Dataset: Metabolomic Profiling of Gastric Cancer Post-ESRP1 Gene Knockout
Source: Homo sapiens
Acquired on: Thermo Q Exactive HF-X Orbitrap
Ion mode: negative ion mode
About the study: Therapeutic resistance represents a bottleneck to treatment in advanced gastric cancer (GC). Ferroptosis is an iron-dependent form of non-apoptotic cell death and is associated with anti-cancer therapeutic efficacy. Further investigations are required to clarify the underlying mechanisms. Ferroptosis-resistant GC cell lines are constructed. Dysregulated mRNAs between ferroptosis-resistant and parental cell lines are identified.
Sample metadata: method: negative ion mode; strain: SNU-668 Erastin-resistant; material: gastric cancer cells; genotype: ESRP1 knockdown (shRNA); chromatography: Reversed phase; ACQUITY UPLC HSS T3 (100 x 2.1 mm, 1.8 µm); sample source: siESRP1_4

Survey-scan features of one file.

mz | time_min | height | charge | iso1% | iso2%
112.9846 | 0.54 | 3.5e6 | - | - | -
214.8835 | 0.54 | 3.2e6 | - | - | -
346.7747 | 0.54 | 2.3e6 | - | - | -
173.0042 | 0.54 | 2.0e6 | - | - | -
110.0237 | 0.54 | 2.0e6 | - | - | -
286.9249 | 0.54 | 1.2e6 | - | - | -
96.9725 | 0.54 | 1.1e6 | - | - | -
289.0678 | 0.54 | 1.0e6 | - | - | -
222.9153 | 0.54 | 8.3e5 | - | - | -
92.9111 | 0.54 | 7.4e5 | - | - | -
402.7363 | 0.54 | 6.1e5 | - | - | -
468.7780 | 0.54 | 5.4e5 | - | - | -
140.0344 | 0.54 | 5.1e5 | - | - | -
294.8035 | 0.54 | 4.7e5 | - | - | -
250.9483 | 0.54 | 4.5e5 | - | - | -
92.9304 | 0.54 | 4.2e5 | - | - | -
302.1011 | 0.54 | 3.1e5 | - | - | -
172.8986 | 0.54 | 2.6e6 | - | - | -
270.8455 | 0.54 | 2.3e6 | - | - | -
348.8194 | 0.54 | 2.2e6 | - | - | -
92.0243 | 0.54 | 1.6e6 | - | - | -
406.7778 | 0.54 | 1.2e6 | - | - | -
288.9222 | 0.54 | 1.1e6 | - | - | -
292.8583 | 0.54 | 8.8e5 | - | - | -
424.7490 | 0.54 | 8.6e5 | - | - | -
466.7333 | 0.54 | 6.6e5 | - | - | -
422.7518 | 0.54 | 6.3e5 | - | - | -
162.9117 | 0.54 | 4.1e5 | - | - | -
290.9194 | 0.54 | 4.0e5 | - | - | -
145.0644 | 0.54 | 3.3e5 | - | - | -
272.8426 | 0.55 | 2.3e6 | - | - | -
332.8454 | 0.55 | 2.2e6 | - | - | -
136.9167 | 0.55 | 2.2e6 | - | - | -
408.7748 | 0.55 | 1.2e6 | - | - | -
290.8137 | 0.55 | 8.7e5 | - | - | -
108.0193 | 0.55 | 7.6e5 | - | - | -
274.8396 | 0.55 | 7.6e5 | - | - | -
392.8010 | 0.55 | 7.3e5 | - | - | -
332.7980 | 0.55 | 6.1e5 | - | - | -
251.0050 | 0.55 | 5.3e5 | - | - | -
453.9111 | 0.55 | 5.1e5 | - | - | -
250.8604 | 0.55 | 4.8e5 | - | - | -
80.9622 | 0.55 | 4.7e5 | - | - | -
112.0394 | 0.55 | 4.5e5 | - | - | -
515.9111 | 0.55 | 4.4e5 | - | - | -
464.7368 | 0.55 | 4.1e5 | - | - | -
119.0340 | 0.55 | 3.9e5 | - | - | -
488.7155 | 0.55 | 3.6e5 | - | - | -
490.7594 | 0.55 | 3.4e5 | - | - | -
142.9742 | 0.56 | 2.8e6 | - | - | -
290.8610 | 0.56 | 2.1e6 | - | - | -
283.0683 | 0.56 | 1.5e6 | - | - | -
394.8453 | 0.56 | 1.3e6 | - | - | -
330.8008 | 0.56 | 1.3e6 | - | - | -
197.9699 | 0.56 | 1.3e6 | - | - | -
390.8040 | 0.56 | 8.7e5 | - | - | -
252.9049 | 0.56 | 7.3e5 | - | - | -
152.0224 | 0.56 | 7.0e5 | - | - | -
238.0250 | 0.56 | 6.5e5 | - | - | -
288.1199 | 0.56 | 5.4e5 | - | - | -
354.8275 | 0.56 | 5.2e5 | - | - | -
410.7723 | 0.56 | 5.1e5 | - | - | -
416.8275 | 0.56 | 4.4e5 | - | - | -
473.9261 | 0.56 | 4.3e5 | - | - | -
187.9904 | 0.56 | 4.2e5 | - | - | -
72.9920 | 0.56 | 3.5e5 | - | - | -
276.8841 | 0.57 | 1.6e6 | - | - | -
251.9889 | 0.57 | 1.5e6 | - | - | -
350.8164 | 0.57 | 1.4e6 | - | - | -
334.8421 | 0.57 | 1.3e6 | - | - | -
410.8196 | 0.57 | 1.3e6 | - | - | -
354.0721 | 0.57 | 1.3e6 | - | - | -
259.9706 | 0.57 | 1.0e6 | - | - | -
185.9933 | 0.57 | 1.0e6 | - | - | -
364.7931 | 0.57 | 8.5e5 | - | - | -
256.8763 | 0.57 | 8.4e5 | - | - | -
298.0696 | 0.57 | 8.1e5 | - | - | -
248.8634 | 0.57 | 6.6e5 | - | - | -
237.9884 | 0.57 | 6.5e5 | - | - | -
339.9909 | 0.57 | 6.0e5 | - | - | -
457.9525 | 0.57 | 5.9e5 | - | - | -
187.1082 | 0.57 | 5.8e5 | - | - | -
412.8167 | 0.57 | 5.3e5 | - | - | -
399.9937 | 0.57 | 4.8e5 | - | - | -
273.9710 | 0.57 | 4.7e5 | - | - | -
531.8852 | 0.57 | 4.2e5 | - | - | -
470.7750 | 0.57 | 4.1e5 | - | - | -
428.0568 | 0.57 | 3.9e5 | - | - | -
352.8136 | 0.57 | 3.9e5 | - | - | -
274.1044 | 0.57 | 3.7e5 | - | - | -
218.9322 | 0.57 | 3.6e5 | - | - | -
80.9871 | 0.57 | 3.6e5 | - | - | -
333.9525 | 0.57 | 3.0e5 | - | - | -
140.0109 | 0.58 | 3.8e6 | - | - | -
136.8907 | 0.58 | 3.3e6 | - | - | -
266.0045 | 0.58 | 2.4e6 | - | - | -
191.0191 | 0.58 | 2.0e6 | - | - | -
98.9728 | 0.58 | 1.6e6 | - | - | -
200.0558 | 0.58 | 1.1e6 | - | - | -
318.8765 | 0.58 | 1.1e6 | - | - | -
408.9913 | 0.58 | 1.1e6 | - | - | -
303.0832 | 0.58 | 1.1e6 | - | - | -
456.8456 | 0.58 | 9.1e5 | - | - | -
330.8790 | 0.58 | 7.2e5 | - | - | -
452.8043 | 0.58 | 7.0e5 | - | - | -
188.0557 | 0.58 | 6.7e5 | - | - | -
378.0121 | 0.58 | 6.6e5 | - | - | -
463.9903 | 0.58 | 5.9e5 | - | - | -
316.0119 | 0.58 | 5.9e5 | - | - | -
281.9786 | 0.58 | 5.4e5 | - | - | -
396.8426 | 0.58 | 5.3e5 | - | - | -
358.0180 | 0.58 | 5.0e5 | - | - | -
244.1301 | 0.58 | 5.0e5 | - | - | -
385.9634 | 0.58 | 4.7e5 | - | - | -
312.9485 | 0.58 | 4.4e5 | - | - | -
245.1141 | 0.58 | 4.0e5 | - | - | -
232.9021 | 0.58 | 3.6e6 | - | - | -
314.9051 | 0.58 | 3.1e6 | - | - | -
116.0706 | 0.58 | 3.0e6 | - | - | -
130.0500 | 0.58 | 2.7e6 | - | - | -
198.9173 | 0.58 | 2.3e6 | - | - | -
147.0290 | 0.58 | 2.1e6 | - | - | -
352.8610 | 0.58 | 1.8e6 | - | - | -
155.8647 | 0.58 | 1.8e6 | - | - | -
342.0437 | 0.58 | 1.5e6 | - | - | -
426.0355 | 0.58 | 1.3e6 | - | - | -
302.0516 | 0.58 | 1.3e6 | - | - | -
180.0659 | 0.58 | 1.3e6 | - | - | -
252.9729 | 0.58 | 1.2e6 | - | - | -
190.9722 | 0.58 | 1.2e6 | - | - | -
244.0224 | 0.58 | 1.1e6 | - | - | -
448.0168 | 0.58 | 9.3e5 | - | - | -
160.0606 | 0.58 | 7.6e5 | - | - | -
247.9940 | 0.58 | 7.6e5 | - | - | -
472.8192 | 0.58 | 6.6e5 | - | - | -
231.0313 | 0.58 | 6.3e5 | - | - | -
404.0530 | 0.58 | 6.0e5 | - | - | -
434.8636 | 0.58 | 5.8e5 | - | - | -
240.0510 | 0.58 | 5.5e5 | - | - | -
285.0729 | 0.58 | 5.4e5 | - | - | -
315.9810 | 0.58 | 5.4e5 | - | - | -
116.0342 | 0.58 | 5.0e5 | - | - | -
158.9246 | 0.58 | 4.9e5 | - | - | -
231.0982 | 0.58 | 4.9e5 | - | - | -
387.0319 | 0.58 | 4.6e5 | - | - | -
426.7930 | 0.58 | 4.6e5 | - | - | -
450.8375 | 0.58 | 4.5e5 | - | - | -
122.0237 | 0.58 | 4.3e5 | - | - | -
206.0488 | 0.58 | 3.5e5 | - | - | -
212.9543 | 0.58 | 3.4e5 | - | - | -
153.8677 | 0.59 | 3.1e6 | - | - | -
136.0336 | 0.59 | 3.0e6 | - | - | -
341.0386 | 0.59 | 2.1e6 | - | - | -
365.0497 | 0.59 | 1.3e6 | - | - | -
136.0273 | 0.59 | 8.6e5 | - | - | -
164.0111 | 0.59 | 7.2e5 | - | - | -
135.0017 | 0.59 | 6.0e5 | - | - | -
231.9991 | 0.59 | 5.6e5 | - | - | -
184.9851 | 0.59 | 5.6e5 | - | - | -
154.9167 | 0.59 | 5.5e5 | - | - | -
416.9576 | 0.59 | 5.3e5 | - | - | -
151.0601 | 0.59 | 4.6e5 | - | - | -
394.9755 | 0.59 | 4.3e5 | - | - | -
154.8678 | 0.59 | 4.1e5 | - | - | -
71.0127 | 0.60 | 1.1e6 | - | - | -
726.0324 | 0.60 | 1.1e6 | - | - | -
293.9996 | 0.60 | 7.6e5 | - | - | -
226.0118 | 0.60 | 5.6e5 | - | - | -
338.9883 | 0.60 | 5.5e5 | - | - | -
292.9235 | 0.60 | 3.8e5 | - | - | -
303.0936 | 0.60 | 3.6e5 | - | - | -
216.9189 | 0.61 | 1.1e6 | - | - | -
763.9871 | 0.61 | 3.6e5 | - | - | -
402.9942 | 0.62 | 1.4e6 | - | - | -
644.0290 | 0.62 | 1.0e6 | - | - | -
748.0141 | 0.62 | 7.2e5 | - | - | -
193.8150 | 0.62 | 6.7e5 | - | - | -
686.0138 | 0.62 | 5.2e5 | - | - | -
362.7487 | 0.62 | 4.7e5 | - | - | -
628.0551 | 0.62 | 3.0e6 | 1 | 29 | -
201.8015 | 0.62 | 1.3e6 | - | - | -
587.0288 | 0.62 | 7.8e5 | - | - | -
158.8459 | 0.62 | 6.5e5 | - | - | -
154.9179 | 0.63 | 7.7e5 | - | - | -
122.8931 | 0.63 | 5.8e5 | - | - | -
132.8669 | 0.63 | 5.5e5 | - | - | -
196.8942 | 0.63 | 4.6e5 | - | - | -
166.8324 | 0.63 | 4.4e5 | - | - | -
244.9472 | 0.64 | 5.6e5 | - | - | -
182.9465 | 0.65 | 9.0e5 | - | - | -
98.9548 | 0.65 | 7.7e5 | - | - | -
184.9436 | 0.65 | 6.6e5 | - | - | -
204.9411 | 0.65 | 6.2e5 | - | - | -
396.9606 | 0.65 | 5.2e5 | - | - | -
426.0216 | 0.66 | 2.4e6 | - | - | -
146.9696 | 0.66 | 7.5e5 | - | - | -
604.0688 | 0.66 | 5.8e5 | - | - | -
232.8926 | 0.66 | 3.0e5 | - | - | -
266.9417 | 0.67 | 7.5e5 | - | - | -
421.0052 | 0.67 | 6.2e5 | - | - | -
171.9462 | 0.67 | 6.0e5 | - | - | -
155.0089 | 0.67 | 5.4e5 | - | - | -
622.9899 | 0.67 | 5.1e5 | - | - | -
206.9382 | 0.67 | 4.9e5 | - | - | -
116.0342 | 0.67 | 3.5e5 | - | - | -
112.0393 | 0.67 | 3.5e5 | - | - | -
233.1544 | 0.67 | 2.9e5 | - | - | -
601.0083 | 0.68 | 1.4e6 | - | - | -
237.0018 | 0.68 | 9.3e5 | - | - | -
208.9736 | 0.68 | 8.7e5 | - | - | -
238.9991 | 0.68 | 5.5e5 | - | - | -
78.9453 | 0.68 | 3.1e5 | - | - | -
188.9490 | 0.68 | 3.0e5 | - | - | -
435.0414 | 0.68 | 3.0e5 | - | - | -
244.9681 | 0.70 | 3.6e5 | - | - | -
304.9894 | 0.70 | 3.1e5 | - | - | -
613.1389 | 0.70 | 9.9e5 | - | - | -
352.8609 | 0.70 | 4.1e5 | - | - | -
129.0547 | 0.70 | 3.8e5 | - | - | -
224.9568 | 0.71 | 1.2e6 | - | - | -
157.8621 | 0.71 | 1.2e6 | - | - | -
283.0683 | 0.71 | 3.0e5 | - | - | -
215.8858 | 0.72 | 1.3e6 | - | - | -
620.0191 | 0.72 | 6.4e5 | - | - | -
148.9668 | 0.72 | 4.6e5 | - | - | -
194.9726 | 0.72 | 3.0e5 | - | - | -
213.8887 | 0.73 | 1.9e6 | - | - | -
164.9530 | 0.73 | 1.3e6 | - | - | -
742.0672 | 0.73 | 8.1e5 | - | - | -
246.9444 | 0.73 | 5.2e5 | - | - | -
96.9721 | 0.73 | 3.4e5 | - | - | -
231.0981 | 0.73 | 3.4e5 | - | - | -
151.0598 | 0.73 | 2.9e5 | - | - | -
322.0442 | 0.74 | 2.8e6 | - | - | -
159.8592 | 0.74 | 9.0e5 | - | - | -
404.0138 | 0.74 | 6.4e5 | - | - | -
588.0739 | 0.74 | 5.3e5 | - | - | -
638.9640 | 0.74 | 3.7e5 | - | - | -
132.8992 | 0.74 | 3.4e5 | - | - | -
299.0022 | 0.74 | 3.2e5 | - | - | -
224.9472 | 0.74 | 2.9e5 | - | - | -
347.0395 | 0.74 | 2.0e6 | - | - | -
217.0115 | 0.74 | 2.0e6 | - | - | -
384.0321 | 0.74 | 1.5e6 | - | - | -
99.9247 | 0.74 | 1.5e6 | - | - | -
291.0570 | 0.74 | 5.9e5 | - | - | -
231.9671 | 0.74 | 3.8e5 | - | - | -
89.2449 | 0.74 | 3.7e5 | - | - | -
293.0446 | 0.74 | 3.4e5 | - | - | -
88.8022 | 0.74 | 3.4e5 | - | - | -
272.0896 | 0.75 | 1.8e6 | 1 | 13 | -
420.0088 | 0.75 | 8.6e5 | - | - | -
442.0162 | 0.75 | 7.9e5 | - | - | -
231.9990 | 0.75 | 7.0e5 | - | - | -
426.0355 | 0.75 | 5.8e5 | - | - | -
482.0087 | 0.75 | 5.7e5 | - | - | -
188.0041 | 0.75 | 4.1e5 | - | - | -
274.9704 | 0.75 | 3.0e5 | - | - | -
243.9678 | 0.76 | 3.5e6 | - | - | -
186.0448 | 0.76 | 3.3e6 | 1 | 8 | 30
162.9561 | 0.76 | 3.2e6 | - | - | -
179.0554 | 0.76 | 3.0e6 | - | - | -
87.0076 | 0.76 | 2.3e6 | - | - | -
401.9904 | 0.76 | 8.7e5 | - | - | -
616.9818 | 0.76 | 7.4e5 | - | - | -
404.0530 | 0.76 | 5.5e5 | - | - | -
228.0986 | 0.76 | 3.0e5 | - | - | -
344.0320 | 0.77 | 2.3e6 | 1 | 16 | -
82.9708 | 0.77 | 2.0e6 | - | - | -
386.0166 | 0.77 | 1.0e6 | - | - | -
258.9966 | 0.77 | 7.7e5 | - | - | -
448.0171 | 0.77 | 6.8e5 | - | - | -
400.0056 | 0.77 | 6.2e5 | - | - | -
247.0307 | 0.77 | 5.8e5 | - | - | -
253.9811 | 0.77 | 4.9e5 | - | - | -
388.0137 | 0.77 | 4.3e5 | - | - | -
364.0352 | 0.77 | 3.8e5 | - | - | -
188.9489 | 0.77 | 3.7e5 | - | - | -
148.0428 | 0.78 | 3.0e6 | - | - | -
225.0622 | 0.78 | 1.0e6 | - | - | -
192.9754 | 0.78 | 6.5e5 | - | - | -
166.8598 | 0.78 | 4.2e5 | - | - | -
178.9197 | 0.78 | 4.0e5 | - | - | -
363.0345 | 0.78 | 5.0e5 | - | - | -
463.9908 | 0.78 | 4.5e5 | - | - | -
172.9850 | 0.78 | 4.4e5 | - | - | -
157.0109 | 0.79 | 3.0e6 | - | - | -
130.0863 | 0.79 | 1.9e6 | - | - | -
115.0198 | 0.79 | 5.1e5 | - | - | -
89.0067 | 0.82 | 1.6e6 | - | - | -
135.0588 | 0.82 | 9.3e5 | - | - | -
305.0033 | 0.82 | 3.1e5 | - | - | -
191.0191 | 0.82 | 1.4e6 | - | - | -
662.1008 | 0.82 | 1.3e6 | 1 | 30 | -
211.0008 | 0.82 | 7.8e5 | - | - | -
760.0777 | 0.83 | 4.7e5 | - | - | -
720.0597 | 0.84 | 6.9e5 | 1 | 27 | -
698.0776 | 0.84 | 3.6e5 | - | - | -
576.0293 | 0.84 | 3.1e5 | - | - | -
173.0924 | 0.85 | 8.4e5 | - | - | -
247.0447 | 0.86 | 7.2e5 | - | - | -
96.9646 | 0.86 | 3.5e5 | - | - | -
244.1301 | 0.87 | 3.8e5 | - | - | -
346.9912 | 0.87 | 3.1e5 | - | - | -
446.0599 | 0.87 | 3.1e5 | - | - | -
181.0360 | 0.87 | 2.9e5 | - | - | -
304.8960 | 0.87 | 6.3e5 | - | - | -
187.9903 | 0.87 | 5.5e5 | - | - | -
266.9222 | 0.87 | 5.1e5 | - | - | -
201.9673 | 0.87 | 4.0e5 | - | - | -
226.0118 | 0.87 | 3.3e5 | - | - | -
185.9932 | 0.88 | 1.5e6 | - | - | -
136.0273 | 0.88 | 1.4e6 | - | - | -
286.9250 | 0.88 | 1.4e6 | - | - | -
312.9486 | 0.88 | 7.0e5 | - | - | -
254.9899 | 0.88 | 5.1e5 | - | - | -
268.9194 | 0.88 | 3.9e5 | - | - | -
164.0112 | 0.88 | 3.3e5 | - | - | -
92.0243 | 0.89 | 3.1e6 | - | - | -
192.9892 | 0.89 | 2.2e6 | - | - | -
203.0181 | 0.89 | 7.5e5 | - | - | -
194.9863 | 0.89 | 7.2e5 | - | - | -
247.9939 | 0.89 | 5.7e5 | - | - | -
290.9193 | 0.89 | 4.9e5 | - | - | -
233.0078 | 0.89 | 4.3e5 | - | - | -
328.9220 | 0.89 | 3.3e5 | - | - | -
288.9222 | 0.90 | 1.4e6 | - | - | -
250.9481 | 0.90 | 9.6e5 | - | - | -
252.9453 | 0.90 | 6.5e5 | - | - | -
302.8988 | 0.90 | 5.1e5 | - | - | -
272.8426 | 0.90 | 4.9e5 | - | - | -
208.9633 | 0.90 | 4.6e5 | - | - | -
260.9770 | 0.90 | 3.1e5 | - | - | -
89.0069 | 0.90 | 1.1e6 | - | - | -
372.1043 | 0.90 | 4.5e5 | - | - | -
80.9738 | 0.91 | 3.4e6 | - | - | -
228.0639 | 0.92 | 1.5e6 | - | - | -
160.0607 | 0.92 | 4.4e5 | - | - | -
152.0342 | 0.93 | 3.3e5 | - | - | -
130.0500 | 0.93 | 2.6e6 | - | - | -
204.0039 | 0.93 | 4.6e5 | - | - | -
90.0266 | 0.94 | 3.0e6 | - | - | -
333.0937 | 0.96 | 2.8e6 | - | - | -
164.9563 | 0.96 | 1.8e6 | - | - | -
311.9576 | 0.96 | 4.3e5 | - | - | -
132.9453 | 0.97 | 2.4e6 | - | - | -
174.9772 | 0.97 | 1.2e6 | - | - | -
270.9849 | 0.97 | 7.0e5 | - | - | -
172.9615 | 0.97 | 5.9e5 | - | - | -
377.0332 | 0.97 | 4.2e5 | - | - | -
217.1189 | 0.97 | 4.2e5 | - | - | -
334.0972 | 0.97 | 3.8e5 | - | - | -
332.8454 | 0.97 | 3.6e5 | - | - | -
219.0132 | 0.97 | 3.4e5 | - | - | -
196.9593 | 0.97 | 3.1e5 | - | - | -
188.9992 | 0.98 | 4.7e5 | - | - | -
188.0558 | 0.98 | 4.2e5 | - | - | -
176.9742 | 0.98 | 3.4e5 | - | - | -
108.0193 | 0.98 | 1.5e6 | - | - | -
152.0225 | 0.98 | 1.3e6 | - | - | -
249.0028 | 0.98 | 7.7e5 | - | - | -
210.9814 | 0.98 | 6.1e5 | - | - | -
278.9556 | 1.00 | 4.3e5 | - | - | -
130.0500 | 1.00 | 3.1e6 | - | - | -
73.0284 | 1.00 | 9.1e5 | - | - | -
288.8164 | 1.00 | 4.6e5 | - | - | -
311.0496 | 1.00 | 3.6e5 | - | - | -
358.9792 | 1.00 | 3.2e5 | - | - | -
132.9453 | 1.01 | 3.0e6 | - | - | -
89.0381 | 1.01 | 9.9e5 | - | - | -
289.0676 | 1.02 | 2.9e6 | 1 | 18 | -
236.9778 | 1.02 | 5.7e5 | - | - | -
152.0342 | 1.02 | 4.6e5 | - | - | -
301.0205 | 1.02 | 3.3e5 | - | - | -
110.0237 | 1.02 | 2.8e6 | - | - | -
128.0343 | 1.02 | 2.6e6 | - | - | -
306.0580 | 1.02 | 9.6e5 | - | - | -
361.0885 | 1.02 | 5.6e5 | - | - | -
336.8871 | 1.02 | 4.7e5 | - | - | -
114.9330 | 1.02 | 3.8e5 | - | - | -
276.8839 | 1.02 | 3.2e5 | - | - | -
341.0387 | 1.03 | 3.7e6 | - | - | -
200.0559 | 1.03 | 7.8e5 | - | - | -
99.0077 | 1.03 | 4.8e5 | - | - | -
140.0343 | 1.03 | 4.5e5 | - | - | -
122.0237 | 1.03 | 3.9e5 | - | - | -
196.8942 | 1.03 | 3.6e5 | - | - | -
358.0178 | 1.04 | 1.2e6 | 1 | 17 | -
415.9764 | 1.04 | 3.6e5 | - | - | -
314.9051 | 1.04 | 3.5e5 | - | - | -
348.8193 | 1.04 | 3.4e5 | - | - | -
342.0437 | 1.05 | 3.6e6 | 1 | 13 | 4
302.0515 | 1.05 | 3.3e6 | - | - | -
240.0510 | 1.05 | 1.6e6 | - | - | -
205.8391 | 1.05 | 5.7e5 | - | - | -
217.0825 | 1.05 | 5.6e5 | - | - | -
284.0409 | 1.05 | 4.1e5 | - | - | -
315.9990 | 1.05 | 4.6e5 | - | - | -
400.0026 | 1.05 | 4.5e5 | - | - | -
462.0030 | 1.05 | 4.3e5 | - | - | -
